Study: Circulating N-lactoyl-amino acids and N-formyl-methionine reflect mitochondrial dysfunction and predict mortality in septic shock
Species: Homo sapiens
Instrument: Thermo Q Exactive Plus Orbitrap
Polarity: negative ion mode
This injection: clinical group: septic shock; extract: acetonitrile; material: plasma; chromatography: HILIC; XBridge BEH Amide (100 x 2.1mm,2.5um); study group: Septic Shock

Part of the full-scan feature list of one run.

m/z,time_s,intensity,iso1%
155.071,93,5.5e5,-
605.407,93,4.1e5,-
750.544,93,3.9e5,-
390.059,93,3.9e5,-
722.514,93,3.4e5,42
90.734,93,2.9e5,-
340.188,93,2.4e5,-
814.561,93,2.4e5,46
134.025,93,2.2e5,-
206.034,93,1.8e5,-
147.118,93,1.7e5,-
591.464,93,1.6e5,-
137.034,93,1.6e5,-
135.056,93,1.4e5,-
489.359,93,1.4e5,-
830.591,93,9.1e4,-
90.732,93,6.3e4,-
714.508,94,6.6e5,-
230.091,94,6.1e5,-
352.058,94,5.4e5,-
279.614,94,5.4e5,31
801.576,94,4.7e5,-
742.540,94,4.5e5,58
328.188,94,3.4e5,-
171.012,94,2.3e5,-
180.103,94,2.0e5,-
225.125,94,1.9e5,-
539.432,94,1.7e5,-
458.176,94,1.6e5,-
90.845,94,1.3e5,-
227.997,94,1.3e5,-
279.995,94,1.3e5,-
195.033,94,9.9e4,-
156.013,94,7.2e4,-
99.009,94,6.8e4,-
167.108,95,8.0e5,11
336.157,95,7.4e5,-
215.165,95,6.3e5,-
121.102,95,5.4e5,-
84.009,95,5.0e5,-
246.577,95,4.1e5,-
313.239,95,2.0e5,-
445.191,95,1.9e5,-
150.030,95,1.8e5,-
137.036,95,1.7e5,-
234.504,95,1.6e5,-
120.046,95,1.5e5,-
790.562,95,1.4e5,-
194.046,95,1.4e5,-
103.004,95,1.4e5,-
463.344,95,9.1e4,-
461.328,95,7.9e4,-
431.317,95,7.8e4,-
567.463,95,6.5e4,-
247.071,96,7.9e5,-
253.145,96,7.8e5,15
885.550,96,7.7e5,67
98.025,96,7.2e5,-
113.012,96,7.1e5,-
82.017,96,6.9e5,-
759.566,96,6.1e5,48
673.257,96,5.9e5,48
189.052,96,5.9e5,-
330.167,96,5.5e5,-
308.162,96,5.1e5,-
128.035,96,5.1e5,-
202.051,96,5.1e5,-
81.022,96,4.9e5,-
109.041,96,4.6e5,-
169.049,96,4.6e5,-
150.031,96,4.6e5,-
211.134,96,4.4e5,-
119.035,96,4.2e5,-
270.014,96,4.2e5,-
201.150,96,3.4e5,-
374.194,96,3.4e5,-
139.051,96,3.3e5,-
163.076,96,3.1e5,-
183.103,96,3.0e5,-
185.044,96,2.9e5,-
537.416,96,2.9e5,29
124.015,96,2.7e5,-
169.039,96,2.4e5,-
243.197,96,2.4e5,-
230.055,96,2.3e5,-
857.519,96,2.2e5,-
122.036,96,2.1e5,-
131.046,96,2.1e5,-
199.098,96,1.9e5,-
506.231,96,1.7e5,-
108.033,96,1.5e5,-
509.385,96,1.4e5,-
81.010,96,1.3e5,-
311.223,96,1.2e5,-
181.087,96,1.2e5,-
442.293,96,1.1e5,-
127.051,96,1.1e5,-
199.134,96,1.1e5,-
330.092,96,9.9e4,-
511.401,96,9.3e4,-
300.120,98,7.4e5,10
761.582,98,6.1e5,41
413.182,98,3.8e5,-
209.118,98,3.0e5,-
173.118,98,2.7e5,-
787.597,98,1.2e5,-
495.261,98,1.1e5,-
134.061,98,8.5e4,-
123.902,98,8.5e4,-
125.036,98,8.2e4,-
233.053,98,6.7e4,-
498.290,99,6.3e5,31
263.129,99,2.4e5,-
85.030,99,2.2e5,-
314.097,99,2.2e5,-
434.142,99,1.9e5,-
138.056,99,1.1e5,-
328.232,99,8.2e4,-
423.240,99,7.8e4,-
869.675,99,6.5e4,-
217.062,99,4.9e4,-
283.109,100,8.5e5,16
89.025,100,4.5e5,-
211.059,100,3.4e5,-
222.114,100,1.7e5,-
299.104,100,1.3e5,-
113.036,100,1.0e5,-
197.082,100,1.0e5,-
423.099,100,8.7e4,-
178.051,100,6.2e4,-
128.259,100,5.9e4,-
128.072,100,5.8e4,-
129.860,100,5.7e4,-
250.045,100,5.6e4,-
565.363,101,6.0e5,31
563.347,101,5.0e5,-
585.331,101,2.4e5,-
585.353,101,2.4e5,-
177.041,101,1.5e5,-
223.170,101,1.5e5,-
605.322,101,1.3e5,-
626.347,101,1.2e5,-
819.552,101,1.1e5,70
508.341,101,8.7e4,-
129.006,101,8.1e4,-
297.125,101,6.5e4,-
253.135,101,4.9e4,-
209.014,101,3.7e4,-
524.279,102,6.3e5,29
254.623,102,5.9e5,24
561.331,102,3.4e5,-
624.388,102,2.8e5,35
568.362,102,2.4e5,-
87.009,102,2.3e5,-
583.338,102,1.8e5,-
581.321,102,1.7e5,-
449.255,102,1.7e5,-
526.295,102,1.6e5,-
436.284,102,8.9e4,-
111.009,102,7.0e4,-
371.171,102,6.5e4,-
85.066,102,3.9e4,-
556.326,103,3.0e5,-
540.331,103,2.2e5,28
552.331,103,2.2e5,23
197.155,103,1.1e5,-
371.158,103,7.0e4,-
300.200,103,6.1e4,-
409.236,103,4.4e4,-
478.295,105,3.7e5,29
328.162,105,1.5e5,42
476.278,106,4.6e5,25
243.899,106,1.4e5,-
459.135,106,1.1e5,-
161.914,106,1.0e5,-
821.568,106,9.7e4,54
129.040,106,8.0e4,-
245.895,106,6.0e4,-
169.018,106,5.9e4,-
143.991,106,5.0e4,-
526.202,106,4.6e4,-
171.020,106,3.6e4,-
389.291,106,3.0e4,-
452.279,107,4.4e5,22
129.072,107,8.9e4,-
843.551,107,6.7e4,-
764.556,107,4.9e4,-
847.582,107,4.6e4,-
263.023,108,2.1e5,-
214.033,108,1.2e5,-
526.315,108,5.8e4,-
139.076,108,3.9e4,-
104.026,108,3.5e4,-
191.056,108,3.5e4,-
129.031,109,6.9e5,-
885.550,109,1.7e5,54
460.001,109,1.4e5,-
153.019,109,9.1e4,-
211.088,109,5.7e4,-
148.970,109,3.9e4,-
210.089,109,3.8e4,-
516.181,109,3.8e4,-
861.551,109,3.8e4,-
476.178,109,3.7e4,-
461.124,109,3.3e4,-
297.125,109,2.8e4,-
394.056,111,8.6e5,12
117.030,111,5.4e5,-
377.095,111,2.7e5,-
157.051,111,2.0e5,-
413.182,111,1.4e5,19
458.003,111,1.2e5,-
162.940,111,1.2e5,-
245.151,111,8.3e4,-
115.034,111,5.3e4,-
101.981,111,5.2e4,-
398.123,111,5.0e4,-
257.070,111,4.8e4,-
216.078,111,4.7e4,-
249.113,111,4.0e4,-
200.093,111,3.2e4,-
186.122,111,2.9e4,-
327.087,111,2.8e4,-
158.989,111,2.7e4,-
325.203,111,2.6e4,-
134.895,112,3.6e5,-
179.995,112,3.0e5,8
331.061,112,2.0e5,15
130.066,112,1.9e5,-
223.985,112,1.7e5,-
302.100,112,1.4e5,-
108.020,112,1.4e5,-
136.892,112,1.1e5,-
149.061,112,8.0e4,-
129.104,112,6.9e4,-
164.018,112,5.6e4,-
243.992,112,4.9e4,-
185.130,112,4.8e4,-
135.895,112,4.7e4,-
425.124,112,4.6e4,-
166.015,112,3.4e4,-
220.098,112,3.2e4,-
144.067,112,3.2e4,-
223.065,112,2.9e4,-
113.097,113,6.7e5,8
243.056,113,5.5e5,11
211.030,113,2.1e5,-
212.038,113,8.5e4,-
134.865,113,5.7e4,-
119.947,113,5.7e4,-
168.024,113,4.6e4,-
133.051,113,4.6e4,-
343.995,113,4.5e4,-
115.081,113,4.0e4,-
205.054,113,3.7e4,-
135.987,113,3.4e4,-
133.992,114,7.2e5,-
156.024,114,2.2e5,-
171.103,114,1.2e5,-
115.036,114,1.1e5,-
150.002,114,7.8e4,-
213.045,114,7.0e4,-
172.088,114,3.3e4,-
188.072,115,7.9e5,12
268.998,115,2.2e5,-
197.043,115,1.7e5,-
211.084,115,1.1e5,-
199.018,115,7.5e4,-
197.118,115,6.2e4,-
481.116,115,5.9e4,-
222.992,115,4.7e4,-
187.098,115,4.0e4,-
162.020,115,3.3e4,-
166.984,115,3.2e4,-
168.981,115,2.9e4,-
157.062,115,2.8e4,-
87.045,117,5.1e5,5
283.076,117,1.7e5,-
367.038,117,1.5e5,-
480.121,117,7.7e4,-
160.040,117,6.8e4,-
80.965,117,6.4e4,-
83.037,117,5.1e4,-
369.034,117,5.0e4,-
213.017,117,4.5e4,-
294.146,117,4.3e4,-
227.129,117,4.3e4,-
197.093,117,3.5e4,-
171.066,117,3.5e4,-
181.995,117,3.3e4,-
265.066,117,3.2e4,-
118.005,117,3.2e4,-
373.187,117,3.1e4,-
313.079,117,2.6e4,-
122.976,117,2.6e4,-
221.039,118,1.2e5,-
350.076,118,9.1e4,-
155.033,118,6.7e4,-
175.025,118,6.2e4,-
183.066,118,5.7e4,-
136.991,118,4.6e4,-
205.054,118,4.0e4,-
145.041,118,3.7e4,-
298.076,118,3.7e4,-
189.041,118,3.5e4,-
253.070,118,3.4e4,-
163.034,118,3.0e4,-
207.103,118,2.9e4,-
206.043,118,2.8e4,-
352.074,118,2.7e4,-
208.065,118,2.6e4,-
172.999,118,2.6e4,-
126.020,118,2.6e4,-
223.055,119,2.4e5,11
432.116,119,1.0e5,-
369.156,119,9.5e4,-
221.067,119,8.9e4,-
271.094,119,5.0e4,-
182.032,119,4.8e4,-
793.286,119,4.0e4,-
307.071,119,3.6e4,-
165.019,119,3.6e4,-
188.050,119,3.4e4,-
300.200,119,3.3e4,-
153.056,119,3.2e4,-
95.981,119,3.2e4,-
250.109,119,3.1e4,-
143.035,119,3.1e4,-
219.024,119,3.0e4,-
196.994,119,3.0e4,-
186.056,119,2.7e4,-
329.234,119,2.7e4,-
179.035,120,2.2e5,13
242.176,120,2.2e5,15
127.077,120,1.6e5,-
492.127,120,1.0e5,28
478.142,120,7.4e4,-
212.050,120,6.7e4,-
198.114,120,5.9e4,-
610.374,120,5.7e4,-
119.050,120,4.7e4,-
200.129,120,4.2e4,-
454.098,120,4.1e4,-
214.054,120,3.9e4,-
167.071,120,3.7e4,-
534.170,120,3.7e4,-
434.112,120,3.6e4,-
237.034,120,3.6e4,-
176.984,120,3.5e4,-
117.929,120,3.2e4,-
127.051,120,3.1e4,-
284.080,120,3.0e4,-
163.051,121,9.2e4,-
125.036,121,8.5e4,-
451.307,121,6.0e4,-
891.472,121,3.4e4,-
160.106,123,1.2e5,-
410.987,123,7.2e4,-
163.897,123,4.7e4,-
165.894,123,4.6e4,-
396.024,123,4.4e4,-
215.093,123,4.1e4,-
115.037,124,9.0e4,-
224.763,124,7.1e4,-
171.114,124,6.8e4,-
78.916,124,6.0e4,-
267.976,124,3.9e4,-
885.550,125,1.7e5,55
147.045,125,7.0e4,-
493.108,125,4.6e4,-
189.012,125,3.3e4,-
127.040,126,2.0e5,-
120.909,126,4.6e4,-
167.852,126,4.2e4,-
80.893,126,4.1e4,-
78.896,126,3.7e4,-
102.010,126,3.0e4,-
255.966,126,2.8e4,-
180.842,127,7.9e5,-
178.844,127,7.7e5,-
115.004,127,4.9e5,-
476.065,127,2.8e5,22
337.004,127,2.2e5,11
114.986,127,1.5e5,-
198.799,127,1.1e5,-
218.896,127,1.0e5,-
158.845,127,9.4e4,-
162.841,127,8.0e4,-
186.077,127,7.4e4,-
169.850,127,6.6e4,-
317.099,127,6.1e4,-
162.920,127,5.0e4,-
80.941,127,4.8e4,-
220.894,127,4.6e4,-
210.104,127,4.4e4,-
415.055,127,4.3e4,-
78.942,127,4.3e4,-
174.907,127,4.1e4,-
557.989,127,3.9e4,-
447.206,127,3.9e4,-
